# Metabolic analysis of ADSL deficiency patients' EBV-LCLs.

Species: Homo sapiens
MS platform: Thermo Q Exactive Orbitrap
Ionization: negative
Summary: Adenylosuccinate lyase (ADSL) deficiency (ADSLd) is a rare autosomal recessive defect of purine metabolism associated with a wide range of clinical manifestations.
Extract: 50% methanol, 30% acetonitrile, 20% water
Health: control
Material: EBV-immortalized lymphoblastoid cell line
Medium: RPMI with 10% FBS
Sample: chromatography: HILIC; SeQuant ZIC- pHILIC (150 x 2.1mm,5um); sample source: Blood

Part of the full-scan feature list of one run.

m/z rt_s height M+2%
123.902 10 2.3e5 -
125.900 10 7.1e4 -
95.980 13 3.1e5 -
86.000 13 1.8e5 -
98.025 16 3.5e5 -
154.943 16 7.5e4 -
89.025 21 6.4e5 -
146.966 21 5.5e5 -
142.051 22 1.1e5 -
125.900 22 6.8e4 -
102.056 24 5.1e5 -
219.167 24 9.5e4 -
95.980 26 3.0e5 -
76.970 26 2.2e5 -
115.040 31 3.7e5 -
80.917 33 2.2e5 -
123.902 34 2.6e5 -
129.092 35 6.1e5 -
125.900 35 9.2e4 -
84.009 39 7.4e5 -
95.980 39 3.2e5 -
156.943 40 7.5e4 -
115.040 41 3.9e5 -
105.936 41 3.9e5 -
142.051 41 1.2e5 -
89.025 43 6.7e5 -
80.012 44 3.9e5 -
76.970 44 2.1e5 -
125.900 45 1.0e5 -
156.943 45 6.7e4 -
115.040 49 4.0e5 -
103.999 52 5.3e5 -
142.051 52 1.2e5 -
102.056 54 4.7e5 -
103.999 55 5.4e5 -
78.919 57 2.3e5 -
84.009 62 7.7e5 -
73.030 62 4.5e5 -
156.943 65 7.1e4 -
80.917 69 2.5e5 -
194.869 69 7.7e4 -
191.056 69 6.0e4 -
184.062 71 9.8e4 -
243.087 71 8.3e4 -
196.867 71 7.3e4 -
171.848 71 6.9e4 -
143.916 72 3.1e5 -
386.183 72 7.2e4 -
244.119 72 6.4e4 -
810.531 73 2.9e5 -
134.895 73 2.2e5 -
819.520 73 2.0e5 -
821.535 73 1.8e5 -
799.551 73 1.8e5 -
771.520 73 1.5e5 -
273.127 73 1.5e5 -
719.489 73 1.4e5 -
795.520 73 1.0e5 -
305.176 73 9.7e4 -
136.892 73 7.9e4 -
801.567 73 7.1e4 -
330.172 73 6.7e4 -
883.537 74 7.7e5 -
786.532 74 6.6e5 -
812.547 74 6.3e5 -
473.283 74 6.3e5 -
760.515 74 6.1e5 -
861.552 74 4.9e5 -
489.278 74 4.0e5 -
814.563 74 3.9e5 -
465.305 74 2.3e5 -
666.061 74 2.3e5 -
857.520 74 2.2e5 -
393.769 74 2.2e5 -
745.505 74 2.2e5 -
859.536 74 2.1e5 -
797.535 74 1.8e5 -
833.520 74 1.6e5 -
800.551 74 1.5e5 -
823.550 74 1.5e5 -
802.564 74 1.3e5 -
832.515 74 1.1e5 -
826.563 74 1.1e5 -
535.284 74 1.0e5 -
349.242 74 9.5e4 -
808.515 74 9.2e4 -
873.554 74 9.0e4 -
417.769 74 8.7e4 -
98.399 74 6.8e4 -
98.397 74 5.9e4 -
773.535 76 7.4e5 -
381.232 76 7.0e5 -
321.211 76 4.4e5 -
425.259 76 4.1e5 -
421.227 76 2.5e5 -
758.500 76 9.8e4 -
850.565 76 7.7e4 -
772.530 77 5.1e5 -
397.227 77 4.8e5 -
469.285 77 2.4e5 -
